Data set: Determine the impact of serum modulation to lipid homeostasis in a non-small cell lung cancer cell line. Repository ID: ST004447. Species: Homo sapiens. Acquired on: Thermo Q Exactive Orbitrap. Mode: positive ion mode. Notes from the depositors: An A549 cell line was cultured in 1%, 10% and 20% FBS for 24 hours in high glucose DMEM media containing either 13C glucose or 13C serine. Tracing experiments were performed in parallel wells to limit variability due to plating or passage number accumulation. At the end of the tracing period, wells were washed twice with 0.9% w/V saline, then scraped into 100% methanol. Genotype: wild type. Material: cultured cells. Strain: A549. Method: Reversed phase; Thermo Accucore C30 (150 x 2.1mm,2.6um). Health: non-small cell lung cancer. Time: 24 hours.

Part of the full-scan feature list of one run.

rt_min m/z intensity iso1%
28.86 547.531 1.0e5 -
28.87 776.727 1.7e5 61
28.91 1100.274 1.2e5 -
28.93 574.558 1.8e5 -
28.93 964.925 1.8e5 -
28.94 1314.313 1.3e5 -
28.94 979.976 1.1e5 74
28.96 965.928 1.2e5 -
28.99 762.218 1.2e5 -
29.02 612.163 1.5e5 -
29.04 329.210 1.3e5 -
29.04 630.622 1.1e5 -
29.05 339.345 6.4e5 -
29.05 417.729 2.3e5 -
29.07 555.176 2.9e5 -
29.07 397.237 1.2e5 -
29.12 311.164 1.1e5 -
29.13 510.478 1.3e5 -
29.14 596.222 1.7e5 -
29.21 1164.286 1.0e5 -
29.22 588.316 1.2e5 -
29.26 283.121 1.8e5 -
29.27 379.237 6.9e5 -
29.27 1250.300 1.2e5 -
29.39 546.528 2.3e5 -
29.41 522.204 1.7e5 -
29.41 419.315 1.1e5 -
29.44 445.120 3.0e5 -
29.46 602.589 1.4e5 -
29.47 232.075 3.2e5 -
29.47 289.058 1.1e5 -
29.48 481.443 2.6e5 -
29.55 532.438 1.2e5 -
29.56 778.742 1.7e5 72
29.57 357.146 1.4e5 -
29.59 285.100 2.1e5 -
29.59 315.195 2.0e5 -
29.70 403.232 1.1e5 -
29.76 565.538 1.7e5 -
29.81 752.727 5.2e5 60
